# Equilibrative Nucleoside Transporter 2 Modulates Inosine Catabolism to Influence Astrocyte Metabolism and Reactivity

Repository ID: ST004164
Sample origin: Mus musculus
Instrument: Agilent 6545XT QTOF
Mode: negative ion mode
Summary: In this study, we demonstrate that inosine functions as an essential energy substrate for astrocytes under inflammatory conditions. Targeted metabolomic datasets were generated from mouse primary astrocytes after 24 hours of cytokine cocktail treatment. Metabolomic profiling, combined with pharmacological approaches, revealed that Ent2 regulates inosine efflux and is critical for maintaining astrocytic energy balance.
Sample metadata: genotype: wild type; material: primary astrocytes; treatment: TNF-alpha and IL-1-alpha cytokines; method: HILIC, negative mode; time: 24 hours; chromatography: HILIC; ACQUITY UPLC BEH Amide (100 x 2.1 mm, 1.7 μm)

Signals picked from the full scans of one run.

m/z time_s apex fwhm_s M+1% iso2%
390.9 328 1.2e3 6 - -
99.0 328 8.0e2 6 - -
216.9 328 7.6e2 10 - -
330.9 328 7.3e2 7 - -
199.0 328 6.7e2 5 - -
428.9 328 6.7e2 6 - -
488.9 328 5.3e2 4 - -
512.8 328 4.8e2 5 - -
234.9 328 4.2e2 7 - -
316.9 328 3.8e2 2 - -
526.8 328 3.7e2 4 - -
354.1 329 3.2e3 3 - -
129.0 329 3.7e2 2 - -
426.0 329 2.1e4 3 7 2
524.0 330 6.8e2 3 - -
250.0 330 4.2e2 2 - -
322.0 332 7.7e2 3 - -
238.0 333 4.5e2 3 - -
140.0 333 4.6e3 4 - -
167.0 334 3.7e3 3 - -
185.0 335 1.6e3 3 - -
338.1 338 2.5e3 3 - -
73.0 339 8.5e2 3 - -
117.0 339 5.2e2 4 - -
81.0 342 1.5e3 3 - -
153.0 342 6.2e2 2 - -
129.0 342 2.0e3 13 - -
425.1 342 3.9e2 3 - -
147.0 343 2.2e3 4 - -
103.0 343 7.3e2 5 - -
280.0 343 4.2e2 4 - -
191.0 344 1.2e4 14 - -
85.0 344 5.9e3 14 - -
726.1 344 1.8e3 3 23 -
362.6 344 1.4e3 3 - -
403.0 344 9.0e2 3 - -
59.0 344 6.0e2 10 - -
123.0 344 4.1e2 4 - -
112.0 344 4.0e2 13 - -
87.0 344 1.0e4 13 - -
